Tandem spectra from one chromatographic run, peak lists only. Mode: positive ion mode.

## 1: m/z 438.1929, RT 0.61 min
strong (>30%): 276.1407 354.1768
medium (5-30%): 254.1578 257.1252 258.1301 259.1406 262.1252 276.1660 279.1309 352.2190 355.1794 357.1411 366.1774 384.1877 402.1981 405.1594 420.2091 435.2277

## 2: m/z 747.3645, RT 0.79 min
strong (>30%): 585.3131 747.3649
medium (5-30%): 586.3157 693.3326 729.3537
weak (<5%): 587.3166 597.3121 627.3215 663.3214 694.3344 711.3421 712.3438 730.3563

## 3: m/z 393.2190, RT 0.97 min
strong (>30%): 309.1775
medium (5-30%): 263.1718 310.1804 339.1870 357.1978
weak (<5%): 263.1352 307.1616 311.1911 355.1817 358.2005 375.2075 391.2286

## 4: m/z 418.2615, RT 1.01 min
strong (>30%): 283.1255 300.1517 323.1566 397.1929 415.2030 418.2612
medium (5-30%): 254.1582 255.1410 263.1353 301.1543 319.2296 324.1601 353.1664 354.1698 398.1962 401.2267 402.2090 416.2061

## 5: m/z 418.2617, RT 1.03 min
strong (>30%): 283.1249 300.1516 323.1564 397.1921 415.2025 418.2608
medium (5-30%): 254.1574 255.1409 263.1357 272.1683 301.1547 319.2299 324.1593 353.1667 354.1692 398.1956 402.2085 416.2060

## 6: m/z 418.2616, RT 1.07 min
strong (>30%): 300.1517 323.1562 415.2027 418.2613
medium (5-30%): 283.1256 301.1549 319.2300 324.1597 353.1671 397.1927 402.2088 416.2060
weak (<5%): 254.1578 258.1416 263.1355 272.1685 360.1875 398.1951

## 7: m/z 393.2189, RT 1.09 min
strong (>30%): 309.1777
medium (5-30%): 307.1616 310.1808 339.1876 355.1827 357.1982
weak (<5%): 263.1722 311.1914 321.1770 375.2080

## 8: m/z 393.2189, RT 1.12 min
strong (>30%): 309.1775
medium (5-30%): 307.1616 310.1807 339.1876 355.1825 357.1980
weak (<5%): 263.1725 311.1911 321.1769 340.1903 358.2006 375.2085

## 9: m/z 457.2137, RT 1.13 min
strong (>30%): 373.1717
medium (5-30%): 260.0885 295.1625 374.1745 403.1818 421.1926 422.1954 439.2024
weak (<5%): 280.1144 308.1093 327.1678 375.1802 404.1863 441.2187

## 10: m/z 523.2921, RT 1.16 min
strong (>30%): 439.2504 469.2604 505.2809 523.2917
medium (5-30%): 243.1306 277.1872 309.1410 319.2296 361.2391 401.2331 438.2185 440.2532 451.2485 470.2635 487.2713 506.2849 519.3436 520.2808

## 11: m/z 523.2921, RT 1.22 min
strong (>30%): 439.2505 469.2608 505.2813 523.2917
medium (5-30%): 279.1308 281.1665 319.2302 361.2405 401.2347 440.2526 451.2504 470.2637 487.2705 506.2840 519.3442 520.2819 520.3462 521.2845

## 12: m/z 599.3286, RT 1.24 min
strong (>30%): 599.3285
weak (<5%): 399.2137 425.1932 481.2184 582.3012

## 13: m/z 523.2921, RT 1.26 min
strong (>30%): 439.2508 469.2610 519.3445 520.2820 523.2918
medium (5-30%): 319.2303 361.2405 401.2348 440.2535 451.2489 470.2645 487.2718 505.2810 506.2845 520.3470 521.2846
weak (<5%): 281.1666 320.2336

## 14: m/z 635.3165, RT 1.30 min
strong (>30%): 635.3160
medium (5-30%): 391.2294 392.1593 571.3181 572.3204
weak (<5%): 244.1627 245.0929 310.1515 328.1613 358.1678 392.2307 393.1636 526.2589 573.3235 578.3479 617.3047 618.3063 632.3790

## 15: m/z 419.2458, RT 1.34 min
strong (>30%): 283.1256 301.1360 319.2304
medium (5-30%): 302.1394 320.2335 419.2430
weak (<5%): 274.1833 284.1287

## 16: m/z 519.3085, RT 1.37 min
strong (>30%): 291.1992 519.3084
medium (5-30%): 333.2095 373.2039 415.2143
weak (<5%): 244.1261 269.1098 292.2023 319.2303 334.2127 371.2251 374.2067 401.2343 416.2171 499.2697 517.2811 517.3282

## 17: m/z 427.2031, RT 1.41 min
strong (>30%): 343.1617
medium (5-30%): 344.1646 373.1716 391.1821
weak (<5%): 244.0936 265.1517 292.1148 297.1559 392.1852 409.1922

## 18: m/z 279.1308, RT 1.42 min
strong (>30%): 279.1302
medium (5-30%): 255.1425 261.1207 263.1364 272.1679 273.1682 277.0690
weak (<5%): 255.0759 255.1078 258.1554 259.0585 277.1521

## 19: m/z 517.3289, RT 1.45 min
strong (>30%): 517.3290
medium (5-30%): 289.2200 305.2149 319.2303 347.2249 371.2248 413.2348
weak (<5%): 261.1199 275.2044 290.2230 291.1988 331.2298 372.2271 399.2195 401.2340 464.2232 514.3655 515.3499

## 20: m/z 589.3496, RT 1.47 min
strong (>30%): 585.3132 586.3160
medium (5-30%): 401.2346 571.3394 572.3416 586.3486 587.3177
weak (<5%): 268.1259 283.1257 305.1820 319.2302 335.1927 435.2182 553.3282 586.2340 587.3514 589.3477

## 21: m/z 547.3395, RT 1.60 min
strong (>30%): 545.3593 547.3387
medium (5-30%): 243.1306 303.2354 305.2146 319.2300 361.2403 385.2401 401.2346 427.2500 443.2449
weak (<5%): 306.2175 444.2479

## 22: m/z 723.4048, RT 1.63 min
strong (>30%): 669.3745 705.3953 723.4057
medium (5-30%): 427.2501 443.2448 639.3640 670.3774 706.3981
weak (<5%): 409.2400 444.2478 481.2812 561.3539 640.3668 651.3630 671.3796 687.3843 688.3872 707.4000

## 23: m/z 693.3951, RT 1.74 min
strong (>30%): 639.3639 693.3953
medium (5-30%): 397.2396 443.2447 561.3535 640.3668 675.3840
weak (<5%): 243.1305 398.2427 401.2343 415.2503 433.2609 444.2475 451.2704 637.3846 641.3686 657.3731 676.3866

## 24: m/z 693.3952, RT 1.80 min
strong (>30%): 639.3647 693.3959
medium (5-30%): 397.2401 443.2453 561.3538 640.3676 675.3846
weak (<5%): 243.1303 398.2425 401.2344 415.2504 444.2475 451.2704 637.3842 641.3701 657.3738 676.3871

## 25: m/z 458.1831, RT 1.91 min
strong (>30%): 312.1268 342.1771 367.2657 409.2876 427.2975
medium (5-30%): 283.1253 313.1290 314.1820 319.2294 343.1805 368.2691 410.2891 428.3000 441.3120
weak (<5%): 269.1830 315.1842 360.1881 423.3017

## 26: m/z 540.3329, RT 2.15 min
strong (>30%): 427.2505
medium (5-30%): 308.1933 330.1985 428.2536 540.3332
weak (<5%): 421.2759

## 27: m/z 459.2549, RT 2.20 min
strong (>30%): 263.1360 360.1880
medium (5-30%): 361.1913
weak (<5%): 264.1391 459.2547

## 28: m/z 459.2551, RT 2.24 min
strong (>30%): 263.1360 360.1880
medium (5-30%): 361.1912
weak (<5%): 264.1388 459.2551

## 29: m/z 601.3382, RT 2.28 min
strong (>30%): 565.3176 566.3204
medium (5-30%): 309.1772 319.1614 337.1716 345.1974 355.1825 359.2250 373.1930 441.2295 443.2451 517.2961 518.2992 547.3067 548.3087
weak (<5%): 360.2274 439.2869 583.3272

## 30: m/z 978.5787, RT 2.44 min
strong (>30%): 361.2407 443.2454 603.3650
medium (5-30%): 362.2439 444.2487 604.3683 605.3707
weak (<5%): 376.2190

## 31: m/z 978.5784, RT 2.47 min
strong (>30%): 361.2407 443.2454 603.3651
medium (5-30%): 362.2439 444.2488 604.3683
weak (<5%): 376.2190 605.3707

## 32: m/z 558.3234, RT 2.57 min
strong (>30%): 360.1879
medium (5-30%): 263.1360 361.1913
weak (<5%): 264.1392

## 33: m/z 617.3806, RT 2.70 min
strong (>30%): 257.1466 361.2407 457.2610
medium (5-30%): 258.1496 360.1879 362.2437 375.2559 401.2353 443.2451 458.2637
weak (<5%): 283.1255 402.2378 614.2656

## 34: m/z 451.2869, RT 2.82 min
strong (>30%): 279.1670 290.9955 302.1470 309.0060 340.2196 354.2351
medium (5-30%): 241.1530 280.1709 303.1496 308.2193 319.2304 320.1927 355.2387 365.2400 449.2156 449.3066 451.2873
weak (<5%): 284.1948

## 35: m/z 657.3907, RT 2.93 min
strong (>30%): 360.1885
medium (5-30%): 263.1361 361.1917 459.2558
weak (<5%): 443.2458 653.3737

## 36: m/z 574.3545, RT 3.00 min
strong (>30%): 362.2040 473.2715
medium (5-30%): 363.2070 376.2195 474.2747 572.3389
weak (<5%): 263.1358 279.1672 294.1778 315.2036 329.2147 360.2245 441.2453

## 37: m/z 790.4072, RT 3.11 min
strong (>30%): 790.4072
medium (5-30%): 383.2256 788.4491
weak (<5%): 286.1734 384.2283 408.1881 443.2455 530.2927 531.2955 562.2602 627.3442

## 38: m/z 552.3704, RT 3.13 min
strong (>30%): 324.2250 552.3707
medium (5-30%): 306.2145 325.2282 342.2357 421.2766 439.2876
weak (<5%): 255.1676 296.2301 308.1933 343.2385 416.1427 422.2794 440.2901 550.2707

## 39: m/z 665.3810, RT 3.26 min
strong (>30%): 319.1623 345.2466 347.2257
medium (5-30%): 303.1673 320.1655 346.2495 348.2287 361.2411 385.2410 401.2356 427.2511 437.2720 503.2819 519.2768 520.2798 663.3812
weak (<5%): 423.2558 504.2851

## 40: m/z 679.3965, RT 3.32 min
strong (>30%): 319.1620 361.2411 519.2766
medium (5-30%): 320.1653 362.2442 401.2357 437.2718 443.2458 520.2797
weak (<5%): 283.1257 402.2387

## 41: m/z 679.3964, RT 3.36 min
strong (>30%): 319.1622 361.2413 519.2769
medium (5-30%): 320.1656 362.2443 401.2357 437.2717 443.2460 520.2799
weak (<5%): 283.1258 402.2387

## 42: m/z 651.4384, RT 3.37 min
strong (>30%): 310.2095 319.1620 423.2921 439.2874
medium (5-30%): 263.1362 311.2124 320.1653 333.2100 334.1934 395.2974 401.2352 424.2952 425.2714 426.1989 440.2898 519.2757 603.3806 651.4366

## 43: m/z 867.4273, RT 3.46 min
strong (>30%): 319.1620 519.2767 549.2717
medium (5-30%): 320.1653 349.1571 360.1883 401.2356 443.2459 520.2794 550.2745 561.3531 867.4283
weak (<5%): 444.2471 628.3484 863.4208 864.4247 865.4211 865.4666

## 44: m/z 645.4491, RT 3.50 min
strong (>30%): 645.4495
medium (5-30%): 319.2307 327.2247 401.2350
weak (<5%): 263.1366 320.2338 328.1622 328.2271 345.1805 360.1875 392.1924 401.2153 402.2387 445.3329 527.3383 528.3409 602.3758 642.3055

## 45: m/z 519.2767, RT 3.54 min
strong (>30%): 319.1620
medium (5-30%): 283.1260 299.1934 320.1652 329.0784
weak (<5%): 263.1360 273.1565 297.2140 319.2303 321.1670 328.0706 328.0951 401.2365 517.2407 517.2949

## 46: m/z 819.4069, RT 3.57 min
strong (>30%): 319.1622 501.2511 519.2768
medium (5-30%): 320.1654 401.2354 502.2541 505.2608 515.2657 520.2797 819.4059
weak (<5%): 305.1463 437.2712 443.2452 499.2710 503.2566 503.2790 521.2817 583.2555

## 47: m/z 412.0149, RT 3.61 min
strong (>30%): 285.0633 394.0046 412.0151
medium (5-30%): 284.0555 286.0669 287.0606 293.0118 304.0273 329.0528 348.0170 395.0072 396.0014
weak (<5%): 258.0401 309.0060 316.0447 330.0574 331.0504 350.0143

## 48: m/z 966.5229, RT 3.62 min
strong (>30%): 360.1885
medium (5-30%): 361.1919 508.2724 607.3400
weak (<5%): 263.1364 362.1945 459.2564 473.2720 509.2755 608.3433

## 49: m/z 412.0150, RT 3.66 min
strong (>30%): 285.0633 394.0047 412.0152
medium (5-30%): 258.0401 284.0554 286.0667 287.0608 293.0115 304.0274 316.0454 329.0529 331.0506 348.0172 395.0068 396.0015
weak (<5%): 309.0060 330.0579 350.0145

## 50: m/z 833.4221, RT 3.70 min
strong (>30%): 319.1624 515.2671 519.2772
medium (5-30%): 320.1656 401.2359 516.2702 520.2802 833.4227
weak (<5%): 437.2719 517.2721 521.2823 597.2716

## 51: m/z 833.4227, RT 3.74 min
strong (>30%): 319.1622 515.2670 519.2770
medium (5-30%): 320.1654 383.2256 401.2356 516.2692 520.2795 627.3447 833.4222
weak (<5%): 360.1881 437.2721 443.2462 517.2720 521.2819 597.2705

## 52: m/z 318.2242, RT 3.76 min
strong (>30%): 282.2033
medium (5-30%): 254.2079 277.1270 283.2068 300.2138 301.2169
weak (<5%): 255.2131 264.1929

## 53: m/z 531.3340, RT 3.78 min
strong (>30%): 255.1101 313.2091
medium (5-30%): 283.1045 301.1365 314.2119
weak (<5%): 256.1134 273.1567 284.1080 318.0971 380.1568

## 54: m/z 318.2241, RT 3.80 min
strong (>30%): 282.2030
medium (5-30%): 254.2075 283.2061 300.2138 301.2184
weak (<5%): 255.2137 271.1372 277.1254

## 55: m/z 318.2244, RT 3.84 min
strong (>30%): 282.2036 300.2135
medium (5-30%): 254.2081 283.2060
weak (<5%): 250.0956 251.1030 255.2113 256.0517 264.1953 269.1826 273.2139 276.2126 277.1266 282.0981 295.0929 297.2232 301.2172 314.0546

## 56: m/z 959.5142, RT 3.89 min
strong (>30%): 439.3533 457.3638
medium (5-30%): 360.1881 421.3428 422.3460 440.3568 443.2463 458.3666 597.3732 615.3835 633.3929
weak (<5%): 305.0838 383.2251 423.3561 459.3705 579.3611 616.3862 813.4552

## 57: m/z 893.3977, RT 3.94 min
strong (>30%): 302.1470 479.1729 592.2563
medium (5-30%): 303.1502 360.1888 365.1313 383.2253 415.2294 443.2457 480.1764 564.2593 593.2581
weak (<5%): 294.0943 444.2489 561.3536 821.4120 890.4744 893.3912

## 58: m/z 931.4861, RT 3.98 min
strong (>30%): 383.2255 627.3445
medium (5-30%): 360.1884 384.2282 399.1987 421.3413 439.3529 440.3553 443.2457 457.3632 458.3659 628.3470 790.4070 791.4085
weak (<5%): 402.1983 444.2476 597.3710 615.3826

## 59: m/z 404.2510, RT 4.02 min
strong (>30%): 291.1675
medium (5-30%): 245.1623 263.0789 273.1572 292.1702 404.2502
weak (<5%): 288.1222 309.0825 352.2223 359.1913 360.1674 384.2433 402.2322

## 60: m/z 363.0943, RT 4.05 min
strong (>30%): 285.0628 313.0578
medium (5-30%): 257.0681 286.0695 289.0576 301.0941 303.0729 314.0604 317.0526 317.0891
weak (<5%): 261.0628 273.0989 302.0651 302.0970 345.0835

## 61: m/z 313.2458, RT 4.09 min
strong (>30%): 285.0627 313.2455
medium (5-30%): 250.2137 252.2290 257.0675 266.1264 267.1087 267.1292 267.2401 269.1250 286.0657 294.2042 296.2156 303.0741 310.1825 311.0613 311.0982 311.1821

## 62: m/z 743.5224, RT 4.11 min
strong (>30%): 587.3716 743.5223
medium (5-30%): 443.2458 588.3740
weak (<5%): 345.2454 360.1883 408.2075 413.2467 444.2492 589.3753 700.3419

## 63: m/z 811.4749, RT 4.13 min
strong (>30%): 443.2462 569.3497
medium (5-30%): 369.2348 444.2490 570.3526 811.4732
weak (<5%): 243.1310 361.2409 401.2353 445.2500 571.3550

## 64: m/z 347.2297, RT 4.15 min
strong (>30%): 268.2237 347.2292
medium (5-30%): 250.2132 257.0669 259.1717 266.2082 269.2279 284.2181 285.0629 286.0693 286.2339 301.2254 302.2286 303.0707 327.2225
weak (<5%): 248.1612 293.2096 317.0516

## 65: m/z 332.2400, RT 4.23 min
strong (>30%): 296.2191
medium (5-30%): 250.2137 268.2242 297.2220 314.2293
weak (<5%): 278.2090 284.2557 315.2321

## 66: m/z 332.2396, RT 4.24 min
strong (>30%): 296.2192
medium (5-30%): 250.2137 268.2237 297.2228 314.2293 315.2313
weak (<5%): 251.2165 269.2272 284.2554

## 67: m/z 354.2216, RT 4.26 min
strong (>30%): 354.2220
medium (5-30%): 254.1150 292.2219 336.2109
weak (<5%): 253.1750 255.1177 288.1357 290.2067 292.1845 293.2247 306.1462 306.2046 308.2163 310.1961 337.2140 338.2191 351.2151 352.2071

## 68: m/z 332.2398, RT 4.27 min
strong (>30%): 296.2191
medium (5-30%): 250.2132 268.2243 297.2222 314.2296
weak (<5%): 252.1921 252.2292 269.2282 315.2328

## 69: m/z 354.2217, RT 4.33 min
strong (>30%): 354.2219
medium (5-30%): 292.2220 336.2110
weak (<5%): 247.1165 253.1746 254.1153 255.1192 275.1110 290.2051 293.2254 306.1458 310.1950 334.1964 337.2150 351.1282 351.1667 351.2101 352.2076

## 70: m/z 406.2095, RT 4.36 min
strong (>30%): 275.1363 307.1411
medium (5-30%): 276.1396 285.1856 291.1672 406.2093
weak (<5%): 290.1146 292.1705 308.1444 386.2326

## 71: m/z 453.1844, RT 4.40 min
strong (>30%): 279.0600 297.0699 323.1816 332.0226 341.1923
medium (5-30%): 259.1376 288.9796 291.1312 306.9897 321.1935 322.1938 323.1445 324.1859 337.2090 353.2713 435.3199 449.2226 451.3144

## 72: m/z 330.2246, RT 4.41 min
strong (>30%): 266.2088 293.2079 296.2186 312.2139
medium (5-30%): 247.2029 250.2144 252.2283 265.2133 267.2112 268.2241 275.1989 281.1445 281.1611 284.2192 294.2054 297.2240 313.2169 314.2295

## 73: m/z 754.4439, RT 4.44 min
strong (>30%): 315.2038 412.2560 440.2467 511.3236
medium (5-30%): 244.1267 287.2090 316.2067 413.2589 441.2496 483.3286 512.3268 587.3715 754.4432
weak (<5%): 245.1299 427.2615 484.3324 513.3291

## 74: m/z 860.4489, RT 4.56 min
strong (>30%): 344.1784 517.2757 588.2979 860.4474
medium (5-30%): 273.1567 345.1812 370.2086 489.2810 518.2785 589.3002
weak (<5%): 274.1597 360.1884 427.2606 471.2186 519.2776 590.3027

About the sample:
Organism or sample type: Streptomyces sp. S29 and Botrytis cinerea
MS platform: Bruker maXis II
Preparation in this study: Sec-butanol extracts of ISP2 cultures, desferrioxamine-rich fractions, LC-MS on a Bruker maXis II.
Treatment: co-culture with Botrytis cinerea
Medium: ISP2
Project: Lupine rhizosphere culture collection - Streptomyces sp. S29 coculture dataset
